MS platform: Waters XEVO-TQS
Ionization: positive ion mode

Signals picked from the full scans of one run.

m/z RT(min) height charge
415.350 1.43 6.6e7 -
415.414 1.43 5.6e7 -
610.329 1.43 5.1e7 -
452.478 1.43 5.0e7 -
148.908 1.43 5.0e7 -
415.478 1.43 4.3e7 -
148.588 1.43 3.7e7 -
455.166 1.43 3.6e7 -
685.475 1.43 3.6e7 -
611.417 1.43 3.6e7 -
758.507 1.43 3.5e7 -
611.865 1.43 3.4e7 -
612.121 1.43 3.2e7 -
685.411 1.43 3.1e7 -
611.481 1.43 3.0e7 -
759.723 1.43 2.5e7 -
760.107 1.45 2.4e7 -
487.749 1.47 2.8e7 -
303.644 1.50 3.0e7 -
305.692 1.50 2.9e7 -
388.272 1.50 2.9e7 -
239.818 1.50 2.9e7 -
388.592 1.50 2.7e7 -
388.528 1.50 2.5e7 -
240.074 1.52 4.3e7 -
240.202 1.52 4.2e7 -
240.010 1.52 4.0e7 -
240.458 1.52 3.6e7 -
388.336 1.52 3.3e7 -
362.730 1.52 3.1e7 -
240.522 1.52 3.0e7 -
388.208 1.52 3.0e7 -
388.400 1.52 3.0e7 -
388.464 1.52 2.8e7 -
388.016 1.52 2.8e7 -
388.144 1.52 2.7e7 -
334.756 1.52 2.6e7 -
387.952 1.52 2.6e7 -
326.433 1.52 2.6e7 -
239.754 1.52 2.5e7 -
240.138 1.54 4.3e7 -
240.394 1.54 4.0e7 -
239.946 1.54 3.8e7 -
239.882 1.54 3.4e7 -
388.080 1.54 2.7e7 -
453.182 1.56 1.3e8 -
452.926 1.56 1.3e8 -
452.990 1.56 1.3e8 -
453.054 1.56 1.3e8 -
452.862 1.56 1.3e8 -
454.846 1.58 2.4e7 -
455.038 1.60 2.7e7 -
454.974 1.60 2.5e7 -
148.524 1.60 2.4e7 -
833.778 1.81 2.6e7 -
833.842 1.81 2.5e7 -
750.698 1.83 3.2e7 -
751.146 1.83 2.8e7 -
737.385 1.83 2.7e7 -
760.299 1.83 2.6e7 -
832.626 1.83 2.6e7 -
737.001 1.85 4.0e7 -
736.745 1.85 3.8e7 -
750.890 1.85 3.2e7 -
759.531 1.85 3.0e7 -
832.306 1.85 2.8e7 -
738.025 1.85 2.5e7 -
738.089 1.85 2.5e7 -
737.769 1.85 2.4e7 -
737.897 1.85 2.4e7 -
736.937 1.87 4.2e7 -
737.065 1.87 3.9e7 -
736.873 1.87 3.9e7 -
737.129 1.87 3.8e7 -
737.193 1.87 3.7e7 -
736.809 1.87 3.7e7 -
736.680 1.87 3.7e7 -
751.082 1.87 3.6e7 -
737.257 1.87 3.5e7 -
750.954 1.87 3.4e7 -
751.018 1.87 3.2e7 -
750.826 1.87 3.2e7 -
736.617 1.87 3.2e7 -
832.242 1.87 3.2e7 -
751.210 1.87 3.0e7 -
751.274 1.87 2.9e7 -
750.762 1.87 2.8e7 -
832.690 1.87 2.8e7 -
736.553 1.87 2.7e7 -
737.961 1.87 2.7e7 -
751.402 1.87 2.5e7 -
759.467 1.89 2.7e7 -
734.376 1.92 3.0e7 -
833.906 1.92 2.5e7 -
834.098 1.92 2.4e7 -
834.034 1.94 2.5e7 -
233.160 1.96 3.3e7 -
233.224 1.96 3.3e7 -
233.096 1.96 3.3e7 -
232.967 1.96 3.2e7 -
